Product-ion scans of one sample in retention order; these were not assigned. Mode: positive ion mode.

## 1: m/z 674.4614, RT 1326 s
184.073	999
215.088	86
251.126	193
267.122	190
307.188	102
323.183	107
415.175	96
433.188	65
596.934	91
657.897	107
658.904	45

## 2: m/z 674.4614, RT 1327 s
184.009	100
433.160	53
489.220	456
527.359	56
545.290	999
600.533	58
601.398	182
639.375	57
644.626	49
656.302	212
657.370	228

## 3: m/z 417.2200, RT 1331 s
119.080	46
129.069	217
297.132	80
311.156	78
323.158	45
347.164	74
361.187	999
375.205	60
389.249	831
399.245	216

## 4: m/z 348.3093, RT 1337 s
89.068	183
133.042	248
134.029	106
151.024	999
152.014	419
260.235	47
277.239	40
278.226	138
285.340	61
286.246	317
291.238	50
292.151	138
304.368	46
313.325	43
330.230	367
331.251	311

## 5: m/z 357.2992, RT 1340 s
247.199	217
265.225	999
283.222	703
287.166	61
301.157	181
339.266	968

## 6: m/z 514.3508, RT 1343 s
270.206	178
270.278	999
271.282	116
288.289	170
311.127	163
324.318	75
325.176	85
329.140	206
338.222	217
367.188	148
385.199	404
399.323	181
400.321	84
437.162	68
441.263	135
443.352	155
444.353	140
495.453	68

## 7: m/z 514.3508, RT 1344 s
270.229	183
288.313	47
385.193	98
399.379	50
441.230	999
443.336	73
467.409	44
495.493	63
496.511	170
497.317	403
505.520	46

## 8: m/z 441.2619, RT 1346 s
329.131	112
385.192	999
441.259	111

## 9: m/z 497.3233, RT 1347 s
104.107	134
184.073	504
185.077	121
270.278	58
311.197	45
342.309	90
381.216	196
395.265	53
415.310	43
441.215	999
451.293	63
460.947	59

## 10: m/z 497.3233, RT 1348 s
184.002	93
342.314	87
367.190	99
381.199	94
395.248	51
441.213	803
442.185	66
451.295	136
453.342	58
459.248	45
461.230	105
478.429	68
479.327	999
480.334	169

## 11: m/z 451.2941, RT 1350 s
315.228	85
345.239	62
351.205	152
381.215	104
415.316	999
451.290	585

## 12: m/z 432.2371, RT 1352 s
98.984	215
143.105	44
171.137	999
172.141	804
173.142	120
233.150	78
245.149	51
279.193	71
288.231	212
315.230	191
316.230	150
349.267	54
361.268	121
376.339	46
385.306	102
386.306	78

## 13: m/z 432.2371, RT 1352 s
171.088	731
172.088	555
173.135	82
273.257	72
288.277	163
315.339	99
317.329	85
320.916	141
322.891	107
329.220	147
361.321	139
375.183	104
376.251	195
385.279	118
386.329	77
413.378	107
414.293	534
415.214	999

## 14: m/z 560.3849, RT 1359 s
235.123	66
243.096	82
291.188	91
343.135	172
417.186	227
419.355	79
445.159	85
490.513	86
501.375	70
504.319	124
514.337	51
524.426	80
525.362	129
532.386	50
542.328	460
543.359	999
551.370	52
560.385	299

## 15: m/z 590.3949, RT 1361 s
121.064	61
132.138	259
133.064	317
133.086	208
165.090	69
177.091	999
177.112	45
247.205	120
291.231	159

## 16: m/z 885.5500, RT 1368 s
184.073	999
185.076	106
267.211	119
283.018	333
285.221	141
341.247	225
341.304	353
381.200	42
603.547	50
625.525	105

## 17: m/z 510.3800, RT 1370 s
104.107	999
105.110	262
125.000	139
181.026	295
182.029	88
184.073	425
185.077	107
240.099	341
241.103	173
510.381	707

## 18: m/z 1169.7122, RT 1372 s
518.512	65
536.607	216
698.637	452
716.633	107
860.672	189
878.615	74
1151.776	999

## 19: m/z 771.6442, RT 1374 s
184.009	245
337.311	149
339.275	151
364.246	79
407.271	60
408.240	115
459.322	56
461.346	61
586.595	196
599.575	162
630.535	143
673.587	165
697.431	51
711.477	69
735.658	135
736.546	83
753.520	815
754.533	999

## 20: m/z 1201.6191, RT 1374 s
133.064	41
135.080	169
151.074	26
163.072	51
173.097	52
189.092	30
209.116	109
221.117	102
233.150	260
247.164	56
272.696	34
325.179	46
738.168	28
766.386	35
937.243	25
1146.363	28
1171.595	29
1201.619	999

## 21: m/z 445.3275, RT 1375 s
345.224	999
346.210	58
389.207	119
415.310	119
427.297	201
429.094	54

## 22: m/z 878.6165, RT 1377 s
282.952	124
536.499	212
554.499	42
619.489	499
693.595	49
844.491	40
860.615	999
861.587	84

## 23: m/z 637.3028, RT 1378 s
581.246	999
582.217	106
629.027	116

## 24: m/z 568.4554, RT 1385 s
195.116	233
281.160	395
358.243	999
550.471	56

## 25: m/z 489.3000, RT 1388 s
125.000	45
184.073	86
210.185	70
351.204	53
353.201	41
377.186	118
381.216	41
383.213	51
400.984	147
415.240	44
415.316	212
418.995	104
433.248	191
446.272	84
451.294	883
453.291	999

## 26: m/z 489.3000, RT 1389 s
400.983	259
415.298	220
419.230	57
433.246	731
443.319	60
446.269	100
451.304	978
453.263	999
471.346	367
472.356	107

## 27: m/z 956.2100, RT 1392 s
340.077	90
580.204	615
581.260	331
582.204	999
598.267	103
599.223	43
600.260	102
695.638	51
938.716	57
939.321	150

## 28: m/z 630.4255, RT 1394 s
155.018	66
172.098	332
347.153	97
403.215	505
459.278	999
459.900	41
557.295	52
574.318	83
613.416	400

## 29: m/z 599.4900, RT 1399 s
203.122	42
268.252	53
269.268	52
311.224	45
312.245	61
313.257	971
314.256	999
315.258	603
345.327	48
543.404	128
581.438	122
582.361	109
591.089	40

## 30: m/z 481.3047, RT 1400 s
340.246	50
369.189	49
381.196	999
425.230	418
435.294	41
445.294	205
451.299	127
463.315	269

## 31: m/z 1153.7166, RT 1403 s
504.677	56
520.637	182
538.722	70
682.486	206
693.588	54
700.681	98
764.354	65
828.617	57
844.665	168
846.743	72
862.707	94
954.511	67
1010.514	73
1022.889	51
1038.506	55
1118.502	195
1135.718	999
1136.583	143

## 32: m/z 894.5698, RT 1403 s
543.320	52
597.186	80
653.264	429
691.359	108
709.309	999
747.411	225
765.371	796
803.480	75
821.578	61
859.512	65

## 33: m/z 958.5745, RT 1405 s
575.314	55
623.527	88
698.656	320
699.573	71
717.926	74
840.524	79
851.872	57
856.559	60
871.507	55
900.509	83
902.591	60
912.613	72
914.606	103
922.685	117
923.599	134
940.566	999
941.481	197
950.179	171

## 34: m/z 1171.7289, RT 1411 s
538.647	248
556.520	999
557.381	52
718.484	628
880.668	338
1125.604	52
1136.628	41
1153.803	687
1154.805	304

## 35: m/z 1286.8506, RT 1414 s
294.272	80
312.289	107
448.377	124
466.343	999
1268.948	43

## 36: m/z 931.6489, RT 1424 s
283.071	129
448.293	110
466.312	999
649.663	56
671.511	739
713.551	46
875.544	40
913.527	249
914.645	42

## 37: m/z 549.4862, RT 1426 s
121.046	45
123.061	53
135.028	69
137.070	60
149.064	35
211.133	150
219.161	68
237.179	315
239.179	229
247.195	62
265.210	290
293.203	63
321.243	78
475.448	96
493.386	37
531.380	33
540.905	266
549.490	999

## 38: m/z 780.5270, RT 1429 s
183.964	268
298.768	62
339.300	122
340.236	121
361.261	85
362.296	95
392.339	109
496.337	85
509.422	68
542.316	155
595.488	209
639.487	197
674.346	265
675.276	110
744.626	122
745.709	135
762.486	999
763.420	323

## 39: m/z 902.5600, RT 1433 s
184.041	79
510.431	43
603.541	50
623.631	43
642.534	119
717.613	41
843.047	53
856.708	80
866.556	129
872.547	47
884.619	999
885.520	95

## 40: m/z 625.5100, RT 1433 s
141.006	81
171.077	69
201.114	65
239.158	108
240.157	78
281.123	260
282.134	68
293.198	69
313.264	417
314.264	452
315.259	121
337.185	999
338.191	275
339.256	92
341.287	96
367.244	84
368.257	131
414.225	78

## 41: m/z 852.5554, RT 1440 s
184.088	218
286.993	155
569.390	44
570.354	255
575.573	66
609.329	42
624.566	68
653.563	534
667.541	411
711.589	73
740.480	58
761.532	43
796.515	163
816.618	134
817.584	166
833.571	114
834.567	999
835.490	278

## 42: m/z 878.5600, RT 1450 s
184.007	147
287.006	75
510.405	80
594.350	113
618.543	147
640.542	59
693.497	122
731.377	87
737.404	73
749.490	151
818.533	67
819.545	59
834.646	105
842.594	96
843.630	78
844.616	184
860.583	999
861.547	188

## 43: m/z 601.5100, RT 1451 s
269.211	52
270.194	89
313.269	643
314.264	999
315.266	519

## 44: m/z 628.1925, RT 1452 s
203.104	41
223.017	50
269.267	60
339.247	147
340.276	304
341.269	999
342.261	225
355.035	44
371.092	161
445.102	55
593.188	57
610.458	93
611.398	94

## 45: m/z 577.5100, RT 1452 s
135.022	216
149.067	189
219.156	172
237.239	507
238.174	588
239.173	456
247.214	258
265.204	999
266.217	766
267.213	337
321.247	312
322.247	221
323.240	151
341.324	145
503.456	445
521.367	287
559.409	707
560.532	168

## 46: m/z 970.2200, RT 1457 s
339.969	76
594.180	603
595.217	308
596.192	999
612.306	86
613.233	52
614.176	165
953.112	175

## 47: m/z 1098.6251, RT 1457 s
289.108	137
549.318	312
573.294	85
741.347	48
777.446	59
793.411	82
833.467	999
857.459	377
909.471	93
965.562	44
983.548	109
1081.601	83

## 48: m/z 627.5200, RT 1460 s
203.102	43
269.167	64
270.182	77
271.184	41
339.250	581
340.259	999
341.282	773
627.515	53

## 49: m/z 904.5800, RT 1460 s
184.045	68
265.275	54
286.979	286
287.924	88
605.380	61
620.458	52
644.799	102
646.555	56
701.651	66
763.658	74
792.323	61
860.639	94
868.667	161
869.689	78
870.646	135
875.562	140
886.582	999
887.596	230

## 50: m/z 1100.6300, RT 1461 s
289.198	124
290.214	75
549.381	136
550.318	208
551.454	173
573.360	49
574.413	81
794.667	64
833.526	106
834.504	414
835.493	999
858.620	149
859.534	408
911.590	88
967.675	58
985.650	107
1082.669	49
1083.580	153

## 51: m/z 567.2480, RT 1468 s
211.145	203
321.999	205
550.169	999

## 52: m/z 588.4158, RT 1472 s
132.061	999
313.333	99
314.239	50
341.263	72
342.319	50
392.255	90
425.288	54
532.288	218
553.396	77
570.427	258
571.330	334

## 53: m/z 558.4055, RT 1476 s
270.225	275
271.166	197
298.337	104
299.193	170
312.277	136
417.270	165
469.322	300
484.430	105
485.324	170
496.564	91
502.282	574
512.357	107
520.382	110
522.345	481
523.437	139
540.380	999
541.366	434
549.393	130

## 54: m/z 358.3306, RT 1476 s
87.050	105
272.271	392
298.307	999
302.175	122
340.263	166
358.335	877

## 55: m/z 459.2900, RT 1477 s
385.301	148
402.240	272
403.224	999

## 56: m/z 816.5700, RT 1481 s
184.048	210
425.239	54
482.370	96
631.594	421
675.539	68
676.511	80
716.504	43
780.575	129
798.561	999
799.576	92

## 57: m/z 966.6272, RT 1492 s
259.098	280
583.436	75
637.426	103
639.416	366
747.427	122
763.489	110
781.390	76
785.476	518
803.577	462
819.481	213
841.549	999
859.532	456
875.555	179
897.584	945
903.743	128
915.628	146
931.591	512
948.681	129

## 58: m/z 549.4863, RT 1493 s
121.039	124
123.038	156
135.045	209
137.036	134
149.049	125
211.119	170
219.144	342
237.159	999
239.162	580
265.188	284
313.226	698
341.278	468
460.938	250
475.442	192
493.268	154
513.354	182
531.396	380
540.864	334

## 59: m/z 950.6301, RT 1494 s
417.348	125
419.316	62
476.408	127
690.515	139
747.519	62
765.534	155
807.616	107
821.507	211
859.627	92
863.770	87
875.718	73
890.715	324
897.637	106
914.549	157
915.602	251
932.609	763
933.723	999
950.617	435

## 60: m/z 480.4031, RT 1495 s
195.074	10
226.217	100
233.119	7
234.089	7
259.112	11
260.100	11
270.226	10
281.151	12
288.262	20
298.164	10
326.305	27
339.262	21
423.200	10
424.239	21
462.283	144
463.399	123
480.409	999

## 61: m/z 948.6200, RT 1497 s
341.365	61
385.326	84
651.265	43
688.491	71
707.411	89
745.516	62
763.442	187
801.629	87
819.562	351
912.757	47
913.650	97
930.639	241
931.798	999

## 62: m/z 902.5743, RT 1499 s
183.990	74
299.224	63
301.025	64
510.375	74
636.525	47
640.557	62
676.436	44
690.578	53
698.517	48
717.633	43
746.596	53
761.706	57
771.785	66
864.563	46
866.790	48
867.676	98
884.618	999
885.669	72

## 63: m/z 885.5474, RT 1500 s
145.100	68
145.925	66
171.115	77
184.073	999
185.075	85
187.148	85
191.936	66
204.997	62
267.209	250
283.018	859
284.022	211
285.025	176
285.220	265
313.273	145
341.245	419
341.304	602
603.521	74
625.515	385

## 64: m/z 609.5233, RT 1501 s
141.078	146
155.071	190
169.117	167
183.186	102
185.129	64
199.096	69
225.159	364
263.221	209
281.216	999
293.224	176
311.263	61
355.059	163
367.233	134
369.260	229
553.362	222
573.397	142
591.507	214
592.437	106

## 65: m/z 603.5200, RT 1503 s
145.062	117
163.112	203
175.099	118
189.098	112
239.205	229
240.186	191
265.227	285
271.198	147
272.216	184
289.224	185
290.218	230
313.250	124
314.256	140
345.269	571
346.266	999
347.274	268
528.504	172
529.506	145

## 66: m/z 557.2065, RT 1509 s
183.110	125
339.979	113
540.132	999

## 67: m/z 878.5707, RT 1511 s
184.056	170
510.493	145
568.397	276
594.382	204
603.762	50
618.546	62
640.423	110
693.535	113
712.511	56
736.569	54
737.597	67
819.397	61
821.871	114
834.631	89
842.540	94
843.568	84
850.567	68
860.637	999

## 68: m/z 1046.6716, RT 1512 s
254.241	106
268.272	150
272.210	999
282.296	175
286.307	376
325.344	94
339.302	659
575.563	174
641.276	107
808.542	155
861.625	109
927.590	174
984.743	120
986.586	117
1001.591	108
1011.743	419
1028.758	649
1029.591	254

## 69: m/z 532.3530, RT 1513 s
291.103	40
411.320	42
420.199	48
474.283	161
475.297	232
476.291	999
514.411	171
515.355	151

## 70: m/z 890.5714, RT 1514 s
548.577	96
566.640	45
599.625	41
609.522	91
628.521	91
629.606	46
630.690	152
631.536	79
649.352	44
705.567	150
730.587	42
761.376	44
830.393	62
854.702	122
855.455	75
861.646	95
872.614	999
873.563	149

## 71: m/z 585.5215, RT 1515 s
131.008	68
171.056	93
185.081	72
187.082	69
203.123	300
213.099	81
225.142	116
269.186	999
271.208	149
281.219	285
287.205	243
297.129	160
298.212	269
299.257	322
343.248	86
353.283	127
529.300	129
567.428	113

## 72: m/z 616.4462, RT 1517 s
265.255	112
269.228	60
270.189	124
271.251	53
277.158	69
327.252	507
328.280	999
329.279	897
330.261	266
333.339	102
343.221	57
515.301	55
541.573	50
560.400	90
581.426	97
598.359	302
599.371	165
607.588	250

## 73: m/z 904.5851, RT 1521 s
184.122	89
311.220	57
334.298	62
353.427	82
619.394	60
635.381	75
644.589	60
678.333	67
686.557	204
707.375	80
763.476	56
774.685	55
840.111	58
858.601	62
860.718	120
884.766	75
886.717	724
887.707	999

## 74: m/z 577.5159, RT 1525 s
123.050	53
135.042	77
137.037	62
149.043	70
151.066	68
163.086	46
165.091	63
221.147	54
237.161	42
239.174	527
247.187	231
265.199	999
303.219	41
321.234	375
503.471	201
521.457	43
559.425	40

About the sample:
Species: Homo sapiens
Instrument: LTQ Orbitrap Velos
Preparation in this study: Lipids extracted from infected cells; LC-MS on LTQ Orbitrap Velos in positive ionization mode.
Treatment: icSARS-CoV infection
Strain: 2B4
Time: 60 h post-infection
Dose: MOI 5
Method: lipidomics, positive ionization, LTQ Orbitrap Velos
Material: cells
Study: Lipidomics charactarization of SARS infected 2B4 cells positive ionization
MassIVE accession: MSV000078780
